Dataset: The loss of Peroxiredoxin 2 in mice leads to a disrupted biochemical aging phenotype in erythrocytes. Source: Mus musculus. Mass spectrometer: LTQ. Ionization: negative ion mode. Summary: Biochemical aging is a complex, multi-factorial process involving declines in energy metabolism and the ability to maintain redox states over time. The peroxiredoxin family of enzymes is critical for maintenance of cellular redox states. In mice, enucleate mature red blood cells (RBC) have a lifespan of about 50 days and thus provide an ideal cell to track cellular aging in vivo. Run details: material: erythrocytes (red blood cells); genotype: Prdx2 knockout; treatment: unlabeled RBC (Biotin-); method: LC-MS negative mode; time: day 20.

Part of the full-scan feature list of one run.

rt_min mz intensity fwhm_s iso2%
5.13 464.2 1.7e3 4 -
5.13 844.1 1.5e3 3 -
5.13 762.2 1.3e3 3 -
5.13 357.2 1.1e4 3 -
5.13 496.1 3.2e3 2 -
5.13 441.5 2.8e3 3 -
5.13 473.3 2.5e3 3 -
5.13 834.3 2.3e3 7 -
5.13 593.7 2.1e3 3 -
5.13 545.2 1.8e3 6 -
5.13 874.2 1.4e3 2 -
5.14 764.3 9.2e3 2 -
5.14 412.3 8.8e3 2 -
5.14 276.3 6.5e3 2 -
5.14 394.7 6.0e3 7 -
5.14 362.2 5.1e3 4 -
5.14 712.3 4.0e3 4 -
5.14 576.1 2.3e3 10 -
5.14 110.2 2.3e3 14 -
5.14 868.7 2.0e3 3 -
5.14 781.0 2.0e3 3 -
5.14 778.8 1.9e3 5 -
5.14 580.1 1.8e3 3 -
5.14 845.9 1.8e3 2 -
5.14 885.4 1.4e3 3 -
5.14 588.9 1.4e3 3 -
5.15 389.4 1.3e4 2 -
5.15 292.2 8.4e3 4 -
5.15 419.2 4.4e3 2 -
5.15 258.4 4.4e3 2 -
5.15 415.5 4.1e3 3 -
5.15 501.2 3.8e3 4 -
5.15 352.3 3.1e3 5 -
5.15 350.3 2.7e3 2 -
5.15 479.4 2.6e3 8 -
5.15 491.3 2.4e3 4 -
5.15 780.1 2.0e3 3 -
5.15 382.5 1.4e3 3 -
5.16 376.1 1.3e4 2 -
5.16 315.3 1.1e4 9 -
5.16 476.8 3.7e3 3 -
5.16 475.7 3.3e3 2 -
5.16 498.1 2.4e3 5 -
5.16 452.2 2.1e3 5 -
5.16 432.2 6.9e3 2 -
5.16 373.3 5.1e3 6 -
5.16 425.2 4.3e3 5 -
5.16 252.3 3.1e3 6 -
5.16 366.3 2.9e3 3 -
5.16 304.2 2.7e3 4 -
5.16 395.6 2.5e3 2 -
5.16 543.6 2.1e3 4 -
5.16 659.9 2.0e3 2 -
5.16 597.7 1.5e3 3 -
5.16 577.4 1.4e3 2 -
5.17 266.4 1.5e4 2 -
5.17 377.2 9.9e3 2 -
5.17 424.3 7.9e3 3 -
5.17 440.4 4.1e3 14 -
5.17 658.3 4.0e3 4 -
5.17 531.4 3.9e3 1 -
5.17 518.3 2.8e3 4 -
5.17 505.4 1.9e3 5 -
5.17 645.5 1.8e3 3 -
5.17 658.9 1.5e3 4 -
5.18 726.3 1.2e4 4 -
5.18 291.2 1.2e4 5 -
5.18 656.3 8.1e3 2 -
5.18 442.9 5.8e3 3 -
5.18 490.5 5.6e3 4 -
5.18 833.3 4.2e3 4 -
5.18 426.6 3.5e3 3 -
5.18 406.6 3.4e3 3 -
5.18 308.4 3.1e3 7 -
5.18 451.1 2.6e3 3 -
5.18 646.7 2.3e3 3 -
5.18 822.3 2.2e3 4 -
5.18 455.3 2.1e3 3 -
5.18 684.3 2.0e3 5 -
5.18 359.5 8.2e3 4 -
5.18 458.3 3.9e3 2 -
5.18 475.3 3.9e3 3 -
5.18 491.6 3.1e3 1 -
5.18 384.4 2.9e3 5 -
5.18 855.4 2.6e3 4 -
5.19 144.3 8.0e3 7 -
5.19 356.4 7.4e3 2 -
5.19 342.3 4.9e3 3 -
5.19 324.5 4.3e3 6 -
5.19 847.4 2.9e3 7 -
5.19 604.3 2.3e3 6 -
5.19 523.2 2.2e3 3 -
5.20 294.3 5.9e3 6 -
5.20 831.8 5.7e3 8 -
5.20 460.2 4.9e3 3 -
5.20 600.3 1.6e3 5 -
5.20 463.3 1.5e4 3 -
5.20 401.2 1.0e4 6 -
5.20 221.3 1.0e4 2 -
5.20 223.2 9.8e3 3 -
